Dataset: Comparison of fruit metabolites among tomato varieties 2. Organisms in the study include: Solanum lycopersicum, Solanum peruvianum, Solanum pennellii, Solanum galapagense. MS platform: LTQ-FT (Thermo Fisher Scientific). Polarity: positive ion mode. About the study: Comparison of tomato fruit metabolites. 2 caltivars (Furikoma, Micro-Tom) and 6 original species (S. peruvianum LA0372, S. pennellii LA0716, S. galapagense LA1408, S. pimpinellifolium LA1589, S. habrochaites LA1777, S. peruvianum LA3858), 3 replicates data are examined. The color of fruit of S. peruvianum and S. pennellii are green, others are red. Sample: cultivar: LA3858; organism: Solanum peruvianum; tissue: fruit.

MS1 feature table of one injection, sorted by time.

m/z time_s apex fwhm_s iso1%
625.253 1794 5.3e4 10 33
143.101 1794 6.3e3 17 -
239.212 1796 1.8e4 30 -
377.046 1796 5.4e3 19 -
1102.663 1800 8.1e3 23 -
811.380 1800 6.9e3 43 -
715.553 1802 7.6e3 36 -
236.184 1807 6.0e4 15 -
810.376 1807 1.1e4 25 -
207.159 1807 1.1e4 79 -
819.412 1807 6.4e3 20 -
142.097 1809 4.8e4 20 -
758.538 1811 4.1e3 13 -
308.000 1813 1.7e4 167 -
541.281 1815 2.8e4 106 -
195.088 1815 8.0e3 38 -
324.207 1817 8.1e3 14 -
609.290 1819 2.5e4 40 -
378.042 1819 8.8e3 64 -
271.188 1819 6.4e3 13 -
316.287 1823 4.1e4 7 -
782.568 1823 7.2e3 26 -
674.367 1824 1.8e4 11 -
1495.764 1824 8.6e3 20 -
142.097 1826 5.1e4 24 -
1101.656 1830 9.3e3 29 -
758.553 1830 8.8e3 18 -
143.101 1832 5.5e3 15 -
1119.724 1839 2.8e4 472 -
309.997 1839 1.6e4 59 -
1123.638 1839 7.5e3 29 -
266.232 1841 3.3e4 31 -
381.035 1841 2.1e4 91 -
810.196 1841 4.6e3 11 -
249.206 1845 2.9e4 64 -
142.098 1847 4.4e4 13 -
382.029 1847 1.6e4 131 -
294.264 1847 7.7e3 40 -
142.097 1851 5.1e4 25 -
143.118 1853 1.1e4 51 -
545.943 1853 9.9e3 66 -
715.553 1853 8.9e3 56 -
541.614 1853 7.6e3 19 -
381.035 1855 1.9e4 13 -
435.250 1858 8.9e3 23 -
266.232 1860 2.7e4 11 -
143.060 1860 6.7e3 21 -
758.553 1862 1.4e4 17 -
811.377 1862 6.4e3 19 -
1118.684 1864 8.2e3 111 -
236.177 1864 4.6e3 17 -
609.290 1870 2.3e4 13 -
266.232 1872 3.0e4 13 -
714.551 1872 2.4e4 216 -
142.097 1875 5.0e4 19 -
541.281 1875 2.9e4 27 -
612.207 1875 7.0e3 27 -
380.041 1877 6.4e3 148 -
470.356 1879 1.3e4 125 -
381.035 1881 1.9e4 51 -
1495.773 1881 9.1e3 10 -
811.436 1883 5.4e3 18 -
249.206 1885 2.9e4 18 -
198.185 1885 1.1e4 17 -
612.289 1885 5.8e3 21 -
318.305 1887 1.3e4 5 -
812.420 1887 1.1e4 13 -
224.186 1889 1.3e4 49 -
758.553 1890 1.5e4 13 -
1101.661 1890 7.3e3 26 -
625.275 1890 4.4e3 15 -
810.377 1892 1.5e4 120 -
546.277 1892 1.0e4 13 -
142.097 1894 4.9e4 23 -
266.232 1894 3.3e4 13 -
309.998 1896 1.7e4 72 -
207.159 1896 8.3e3 14 -
308.000 1898 1.5e4 47 -
1102.665 1898 5.7e3 23 -
249.206 1900 2.7e4 43 -
469.346 1900 7.6e3 25 -
142.097 1902 4.2e4 6 -
266.232 1906 3.5e4 51 -
1495.777 1908 9.8e3 21 -
377.036 1908 5.6e3 17 -
236.184 1911 5.4e4 29 -
379.042 1911 5.5e3 55 -
469.353 1913 4.0e4 140 -
378.045 1913 8.4e3 25 -
142.097 1915 4.7e4 17 -
612.207 1915 9.5e3 48 -
541.281 1917 2.2e4 23 -
313.237 1917 1.3e4 25 -
207.159 1921 8.9e3 23 -
812.416 1921 8.9e3 45 -
324.207 1921 8.8e3 34 -
379.038 1923 7.1e4 200 -
1123.639 1923 8.7e3 48 -
470.356 1925 1.2e4 17 -
377.046 1925 5.8e3 23 -
811.436 1925 5.4e3 17 -
394.308 1929 9.0e3 11 -
545.944 1929 8.4e3 32 -
469.347 1929 6.0e3 14 -
810.935 1932 1.0e4 119 -
224.186 1934 1.4e4 79 -
470.356 1934 6.0e3 10 -
1125.682 1938 1.1e4 100 -
207.159 1940 8.3e3 19 -
1101.660 1940 8.0e3 43 -
609.271 1944 7.4e4 31 -
376.041 1944 2.7e4 54 -
1141.656 1944 7.8e3 50 -
1139.611 1944 5.1e3 13 -
469.354 1946 3.7e4 64 -
378.039 1946 2.9e4 501 -
758.539 1946 1.1e4 29 -
142.098 1948 4.2e4 21 -
249.206 1948 2.8e4 54 -
391.284 1948 8.0e3 86 -
236.177 1948 5.7e3 29 -
142.097 1952 3.8e4 6 -
758.585 1952 9.2e3 59 -
1123.641 1952 5.2e3 31 84
381.035 1955 2.1e4 103 -
1102.661 1955 7.9e3 25 -
377.042 1957 6.2e4 8 -
376.043 1957 2.8e4 8 -
607.264 1959 1.4e4 151 -
541.615 1959 1.1e4 18 -
143.118 1959 9.9e3 44 -
239.212 1961 1.3e4 72 -
546.278 1961 7.3e3 30 -
609.270 1963 7.6e4 16 -
541.281 1963 3.1e4 81 -
376.042 1963 2.8e4 14 -
382.029 1963 1.7e4 66 -
758.597 1965 6.8e3 20 -
142.097 1967 4.4e4 31 -
228.196 1967 2.1e4 12 -
540.604 1967 1.5e4 16 -
541.275 1967 1.1e4 12 -
377.041 1973 7.6e4 24 -
759.543 1973 6.4e3 19 -
228.196 1975 7.2e4 10 22
271.188 1975 7.4e3 24 -
236.184 1977 6.6e4 64 -
142.098 1977 2.6e4 13 -
332.316 1978 5.1e4 9 -
756.538 1980 5.9e3 21 -
377.041 1982 6.9e4 13 11
610.294 1982 9.7e3 59 -
625.276 1982 7.8e3 19 -
1120.728 1984 9.8e3 42 -
266.233 1986 3.4e4 39 -
760.561 1988 6.5e3 17 -
551.853 1988 6.1e3 12 -
142.097 1990 3.8e4 14 -
207.159 1990 8.5e3 57 -
376.024 1990 3.7e3 20 -
235.186 1992 4.2e3 18 -
309.998 1994 1.7e4 58 -
540.604 1994 1.0e4 25 -
541.612 1994 7.5e3 23 -
380.042 1996 5.9e3 74 -
311.995 1998 6.2e3 31 -
266.233 2002 4.5e4 20 -
470.357 2002 1.1e4 48 -
760.559 2002 7.2e3 36 -
379.031 2002 5.1e3 16 -
811.436 2002 4.1e3 16 -
609.241 2004 5.0e3 18 -
545.944 2006 1.2e4 14 -
1495.768 2006 1.0e4 18 -
1118.686 2006 8.5e3 96 -
540.620 2006 6.9e3 20 -
379.038 2008 7.0e4 43 -
224.186 2008 1.3e4 67 -
541.614 2008 5.0e3 16 -
142.098 2010 4.3e4 10 -
249.206 2010 3.6e4 32 -
810.380 2010 1.5e4 36 103
143.060 2010 6.9e3 18 -
143.118 2012 1.0e4 57 -
271.188 2012 9.8e3 14 -
236.184 2014 6.0e4 6 7
1101.661 2014 7.6e3 12 -
377.041 2016 6.9e4 34 -
378.039 2016 3.1e4 122 -
142.098 2018 3.5e4 22 -
541.272 2018 6.2e3 22 -
324.207 2018 5.2e3 24 -
758.597 2018 4.7e3 34 -
249.206 2020 7.7e4 14 -
280.248 2022 1.0e4 12 -
759.589 2022 6.2e3 28 -
236.178 2022 5.5e3 10 -
758.553 2026 2.8e4 131 -
715.554 2026 7.7e3 27 -
376.045 2028 1.1e4 61 -
